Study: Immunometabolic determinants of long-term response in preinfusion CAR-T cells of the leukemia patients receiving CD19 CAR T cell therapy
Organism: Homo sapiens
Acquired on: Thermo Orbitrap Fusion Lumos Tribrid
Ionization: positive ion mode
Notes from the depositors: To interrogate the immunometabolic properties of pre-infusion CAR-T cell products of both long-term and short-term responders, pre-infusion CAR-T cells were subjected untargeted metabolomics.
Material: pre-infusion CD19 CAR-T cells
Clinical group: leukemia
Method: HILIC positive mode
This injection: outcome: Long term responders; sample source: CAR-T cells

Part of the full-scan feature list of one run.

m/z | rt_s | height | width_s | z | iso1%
303.0873 | 381 | 9.9e4 | 7 | - | -
124.0757 | 381 | 1.6e5 | 17 | - | -
370.1059 | 381 | 1.4e5 | 4 | - | -
366.0086 | 381 | 1.3e5 | 4 | - | -
348.1240 | 381 | 1.2e5 | 4 | - | -
95.0855 | 381 | 1.0e5 | 23 | - | -
274.2741 | 381 | 1.0e5 | 26 | - | -
415.0732 | 382 | 7.7e5 | 5 | - | -
276.9898 | 382 | 5.4e5 | 8 | - | -
196.0459 | 382 | 4.5e5 | 5 | - | -
384.1337 | 382 | 4.2e5 | 5 | - | -
152.0706 | 382 | 4.0e5 | 13 | - | -
100.0756 | 382 | 2.5e5 | 68 | - | -
429.0679 | 382 | 2.5e5 | 5 | - | -
278.9868 | 382 | 2.0e5 | 7 | - | -
473.0315 | 382 | 1.8e5 | 6 | - | -
255.0079 | 382 | 1.5e5 | 6 | - | -
431.1644 | 382 | 1.4e5 | 12 | - | -
501.1988 | 382 | 1.2e5 | 10 | 1 | 37
392.0878 | 382 | 1.0e5 | 4 | - | -
334.9486 | 382 | 9.7e4 | 10 | - | -
393.0912 | 382 | 9.4e5 | 5 | - | -
170.0811 | 382 | 9.2e5 | 12 | 1 | 10
189.0951 | 382 | 6.6e5 | 12 | - | -
144.0478 | 382 | 6.1e5 | 3 | - | -
406.1157 | 382 | 5.7e5 | 7 | - | -
386.1242 | 382 | 4.7e5 | 9 | 1 | 21
210.0736 | 382 | 4.3e5 | 5 | - | -
145.0972 | 382 | 2.6e5 | 43 | - | -
457.1614 | 382 | 2.5e5 | 7 | - | -
559.1065 | 382 | 2.5e5 | 5 | - | -
581.0883 | 382 | 2.1e5 | 5 | - | -
220.1809 | 382 | 1.9e5 | 4 | - | -
379.1282 | 382 | 1.9e5 | 5 | - | -
145.1085 | 382 | 1.7e5 | 6 | - | -
344.1136 | 382 | 1.5e5 | 5 | - | -
213.0232 | 382 | 1.5e5 | 4 | - | -
589.1327 | 382 | 1.4e5 | 4 | - | -
528.1982 | 382 | 1.3e5 | 10 | - | -
302.1034 | 382 | 1.2e5 | 8 | - | -
414.0697 | 382 | 1.2e5 | 4 | - | -
537.1247 | 382 | 1.1e5 | 5 | - | -
84.0807 | 382 | 1.1e5 | 10 | - | -
295.1153 | 382 | 1.1e5 | 9 | - | -
224.0951 | 382 | 1.0e5 | 6 | - | -
218.0278 | 382 | 9.9e4 | 6 | - | -
567.1506 | 382 | 9.7e4 | 3 | - | -
431.0650 | 382 | 9.3e4 | 4 | - | -
186.1602 | 383 | 7.9e5 | 4 | 1 | 10
115.0865 | 383 | 6.0e5 | 3 | - | -
428.0976 | 383 | 5.7e5 | 8 | 1 | 10
97.0760 | 383 | 5.0e5 | 7 | - | -
538.1637 | 383 | 1.9e5 | 195 | - | -
304.0089 | 383 | 1.9e5 | 9 | - | -
282.0269 | 383 | 1.7e5 | 7 | - | -
486.0562 | 383 | 1.6e5 | 7 | - | -
329.1572 | 383 | 1.4e5 | 13 | - | -
437.0867 | 383 | 1.4e5 | 5 | - | -
317.0083 | 383 | 1.1e5 | 6 | - | -
140.1182 | 383 | 6.7e5 | 3 | - | -
106.0862 | 383 | 5.9e5 | 5 | - | -
81.0447 | 383 | 3.2e5 | 45 | - | -
100.0869 | 384 | 7.5e5 | 8 | - | -
398.0712 | 384 | 3.9e5 | 11 | 1 | 19
112.0617 | 384 | 3.5e5 | 7 | - | -
376.0893 | 384 | 2.1e5 | 7 | - | -
414.1349 | 384 | 1.8e5 | 8 | - | -
401.1104 | 384 | 1.1e5 | 4 | - | -
594.1128 | 384 | 9.7e4 | 5 | - | -
217.1047 | 384 | 3.6e5 | 21 | - | -
301.0343 | 384 | 2.1e5 | 6 | - | -
176.0659 | 384 | 2.0e5 | 4 | - | -
173.0784 | 385 | 1.3e5 | 10 | - | -
227.0503 | 385 | 1.1e5 | 6 | - | -
95.0603 | 385 | 1.1e6 | 6 | 1 | 5
280.9543 | 385 | 1.3e5 | 5 | - | -
244.9541 | 385 | 1.1e5 | 5 | - | -
131.1178 | 386 | 7.3e5 | 2 | - | -
136.0869 | 386 | 2.6e5 | 4 | - | -
351.0016 | 386 | 1.2e5 | 4 | - | -
272.0038 | 386 | 1.0e5 | 9 | - | -
224.1986 | 386 | 1.2e5 | 11 | - | -
262.9816 | 387 | 2.0e5 | 6 | - | -
344.9847 | 387 | 9.4e4 | 5 | - | -
314.0588 | 387 | 2.0e5 | 6 | - | -
347.9730 | 387 | 1.8e5 | 9 | - | -
374.9920 | 387 | 1.3e5 | 6 | - | -
83.0603 | 388 | 7.6e5 | 2 | 1 | 7
214.0451 | 388 | 7.1e5 | 10 | 1 | 10
232.0558 | 388 | 7.0e5 | 10 | - | -
100.0869 | 388 | 6.8e5 | 4 | - | -
290.0144 | 388 | 3.8e5 | 10 | - | -
317.0334 | 388 | 3.4e5 | 6 | - | -
441.1222 | 388 | 3.0e5 | 5 | 1 | 22
419.1403 | 388 | 1.9e5 | 5 | - | -
180.9785 | 388 | 1.9e5 | 7 | - | -
292.0114 | 388 | 1.2e5 | 10 | - | -
349.9700 | 388 | 1.1e5 | 10 | - | -
117.1022 | 388 | 1.1e5 | 9 | - | -
295.0514 | 388 | 9.5e4 | 8 | - | -
